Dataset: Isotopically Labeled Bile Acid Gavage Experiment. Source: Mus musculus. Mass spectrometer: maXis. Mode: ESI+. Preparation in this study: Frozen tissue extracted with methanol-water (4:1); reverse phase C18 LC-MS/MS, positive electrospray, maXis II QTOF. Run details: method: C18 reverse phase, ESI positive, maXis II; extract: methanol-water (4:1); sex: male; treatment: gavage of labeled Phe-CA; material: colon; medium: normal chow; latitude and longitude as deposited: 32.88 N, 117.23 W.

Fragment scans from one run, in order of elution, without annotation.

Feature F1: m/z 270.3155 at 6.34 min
    (86.0974, 7)
    (181.0263, 5)
    (184.0733, 10)
    (186.2220, 21)
    (270.3158, 100)

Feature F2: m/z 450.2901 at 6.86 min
    (280.2996, 22)
    (281.3076, 3)
    (298.3093, 5)
    (406.2256, 5)
    (434.3055, 3)
    (450.2900, 100)

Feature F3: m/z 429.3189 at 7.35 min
    (158.9647, 9)
    (165.0926, 25)
    (166.0941, 5)
    (413.2781, 4)
    (429.3201, 100)

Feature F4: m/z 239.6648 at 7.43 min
    (106.0655, 19)
    (143.0728, 61)
    (151.0880, 56)
    (157.0882, 19)
    (165.1041, 26)
    (167.0741, 43)
    (174.0812, 43)
    (175.0788, 22)
    (181.0897, 22)
    (189.0999, 33)
    (196.1040, 42)
    (203.1130, 42)
    (204.1202, 100)
    (218.1339, 53)

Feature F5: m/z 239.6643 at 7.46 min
    (129.0583, 20)
    (137.0740, 25)
    (143.0713, 52)
    (151.0877, 27)
    (157.0886, 22)
    (167.0755, 48)
    (181.0877, 41)
    (182.0907, 22)
    (189.0972, 36)
    (196.1031, 31)
    (203.1152, 24)
    (204.1188, 100)
    (218.1335, 70)
    (230.0974, 29)

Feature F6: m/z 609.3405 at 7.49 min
    (90.9756, 6)
    (200.9533, 15)
    (226.9533, 6)
    (263.1289, 5)
    (323.1469, 6)
    (607.3298, 16)
    (609.3417, 100)

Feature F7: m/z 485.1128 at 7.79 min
    (80.9494, 4)
    (220.9376, 3)
    (251.1335, 3)
    (485.1123, 100)

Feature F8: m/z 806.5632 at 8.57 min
    (146.9814, 27)
    (184.0732, 100)
    (623.4986, 13)
    (624.5060, 5)
    (625.5175, 8)
    (747.4993, 6)
    (748.4972, 6)
    (749.5107, 9)
    (806.5708, 18)

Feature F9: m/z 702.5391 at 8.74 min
    (97.0666, 4)
    (184.0739, 100)
    (185.0758, 7)
    (226.9517, 12)
    (265.2510, 5)
    (279.2683, 5)
    (308.2932, 5)
    (339.2895, 33)
    (340.2926, 9)
    (364.2678, 8)

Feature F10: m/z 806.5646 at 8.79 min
    (86.0969, 7)
    (146.9826, 30)
    (184.0736, 100)
    (185.0777, 6)
    (601.5211, 4)
    (623.5001, 22)
    (624.5049, 5)
    (625.5165, 12)
    (747.4942, 22)
    (748.5023, 9)
    (749.4994, 10)
    (806.5638, 21)

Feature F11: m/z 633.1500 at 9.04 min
    (90.9773, 1)
    (123.0414, 2)
    (158.9640, 3)
    (223.0660, 1)
    (226.9522, 5)
    (294.8909, 1)
    (341.0177, 1)
    (355.0687, 1)
    (356.0732, 1)
    (357.0671, 2)
    (358.0729, 1)
    (631.4479, 1)
    (631.4998, 1)
    (633.1500, 100)

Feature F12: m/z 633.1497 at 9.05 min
    (90.9780, 2)
    (107.0872, 1)
    (123.0405, 4)
    (158.9622, 4)
    (181.0842, 2)
    (184.8874, 1)
    (200.9521, 2)
    (216.9238, 1)
    (226.9519, 10)
    (355.0712, 2)
    (629.4903, 1)
    (631.4237, 1)
    (631.4955, 2)
    (633.1494, 100)

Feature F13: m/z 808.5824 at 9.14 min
    (146.9820, 27)
    (184.0734, 100)
    (185.0776, 7)
    (601.5181, 5)
    (623.4996, 9)
    (624.5026, 5)
    (625.5150, 11)
    (626.5206, 5)
    (747.4958, 10)
    (748.5005, 5)
    (749.5078, 12)
    (750.5085, 6)
    (806.5682, 15)
    (808.5834, 19)

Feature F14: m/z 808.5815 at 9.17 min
    (146.9820, 25)
    (184.0735, 100)
    (185.0769, 5)
    (603.5392, 4)
    (623.5020, 9)
    (624.5067, 4)
    (625.5146, 14)
    (626.5176, 5)
    (747.4943, 8)
    (748.4975, 5)
    (749.5085, 11)
    (750.5138, 6)
    (806.5653, 11)
    (808.5800, 20)

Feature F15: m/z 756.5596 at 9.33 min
    (184.0734, 100)
    (185.0766, 6)
    (756.5598, 46)

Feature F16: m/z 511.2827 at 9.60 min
    (90.9777, 4)
    (142.9387, 100)
    (160.9501, 5)
    (184.8888, 5)
    (256.2614, 11)
    (257.2678, 4)
    (283.2663, 11)
    (509.2628, 7)

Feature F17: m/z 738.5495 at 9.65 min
    (123.0418, 2)
    (124.9993, 1)
    (158.9643, 2)
    (164.9203, 2)
    (184.0738, 21)
    (185.0768, 4)
    (200.9509, 3)
    (226.9510, 3)
    (264.9309, 1)
    (326.8999, 1)
    (484.3250, 2)
    (735.5624, 1)
    (736.5804, 1)
    (738.5499, 100)

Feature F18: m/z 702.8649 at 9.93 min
    (90.9749, 7)
    (123.0418, 8)
    (158.9648, 27)
    (181.0849, 5)
    (184.0741, 6)
    (197.0785, 4)
    (200.9516, 9)
    (226.9520, 100)
    (253.1019, 5)
    (339.2913, 5)
    (362.9272, 17)
    (430.9104, 4)

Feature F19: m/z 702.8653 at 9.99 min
    (90.9771, 7)
    (158.9641, 23)
    (184.0711, 12)
    (200.9547, 9)
    (216.9236, 5)
    (226.9519, 100)
    (227.9571, 5)
    (294.9386, 8)
    (362.9276, 8)
    (430.9129, 6)
    (645.3792, 4)
    (671.3870, 7)
    (672.3867, 6)

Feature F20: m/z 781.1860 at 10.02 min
    (86.0972, 6)
    (146.9825, 11)
    (158.9650, 6)
    (174.9552, 4)
    (184.0729, 100)
    (200.9523, 7)
    (216.9225, 8)
    (226.9519, 18)
    (599.5015, 10)
    (723.4894, 10)
    (724.4985, 5)
    (779.5182, 5)
    (781.1862, 44)

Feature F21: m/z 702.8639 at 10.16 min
    (90.9758, 4)
    (158.9650, 28)
    (200.9517, 4)
    (216.9234, 7)
    (226.9515, 100)
    (227.9551, 5)
    (294.9406, 5)
    (362.9268, 15)
    (430.9127, 9)
    (569.3825, 4)

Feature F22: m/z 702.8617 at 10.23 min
    (90.9768, 7)
    (158.9634, 25)
    (200.9531, 4)
    (216.9210, 5)
    (226.9514, 100)
    (294.9395, 6)
    (362.9259, 18)
    (430.9130, 5)

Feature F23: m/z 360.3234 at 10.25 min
    (90.9762, 100)
    (158.9637, 59)
    (226.9514, 30)

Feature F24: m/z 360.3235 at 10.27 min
    (90.9769, 100)
    (123.0435, 4)
    (158.9640, 46)
    (226.9529, 20)

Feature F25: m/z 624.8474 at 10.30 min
    (90.9755, 6)
    (158.9645, 10)
    (200.9522, 13)
    (216.9217, 18)
    (218.9213, 4)
    (226.9510, 32)
    (477.9843, 7)
    (540.0063, 9)
    (622.0283, 100)
    (623.0276, 20)

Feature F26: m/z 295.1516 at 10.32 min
    (90.9772, 100)
    (123.0427, 7)
    (158.9643, 34)
    (177.0909, 6)
    (179.0676, 22)
    (195.0966, 5)
    (221.1144, 7)
    (223.0896, 5)
    (226.9542, 17)
    (235.0972, 10)
    (235.1307, 7)
    (236.0981, 6)
    (237.1085, 22)

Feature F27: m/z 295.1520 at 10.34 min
    (90.9770, 100)
    (109.0665, 5)
    (158.9639, 35)
    (163.0756, 5)
    (179.0696, 10)
    (195.0969, 5)
    (221.1159, 8)
    (226.9484, 5)
    (235.0948, 15)
    (237.1091, 21)
    (295.1551, 7)

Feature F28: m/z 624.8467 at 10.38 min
    (90.9779, 5)
    (158.9643, 21)
    (200.9518, 15)
    (216.9223, 21)
    (218.9193, 11)
    (226.9521, 38)
    (540.0086, 14)
    (558.0223, 6)
    (622.0273, 100)
    (623.0289, 16)

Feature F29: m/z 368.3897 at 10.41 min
    (88.0770, 4)
    (90.9753, 5)
    (116.1060, 5)
    (123.0429, 6)
    (137.0556, 4)
    (162.9986, 12)
    (163.0735, 7)
    (165.0532, 8)
    (175.0326, 4)
    (179.0678, 4)
    (184.8888, 9)
    (223.0970, 6)
    (237.1086, 16)
    (368.3893, 100)

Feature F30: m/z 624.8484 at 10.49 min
    (90.9768, 7)
    (123.0414, 6)
    (158.9642, 13)
    (200.9525, 8)
    (209.0795, 5)
    (216.9228, 24)
    (218.9184, 6)
    (226.9520, 38)
    (237.1107, 5)
    (477.9895, 5)
    (540.0059, 8)
    (622.0296, 100)
    (623.0339, 14)
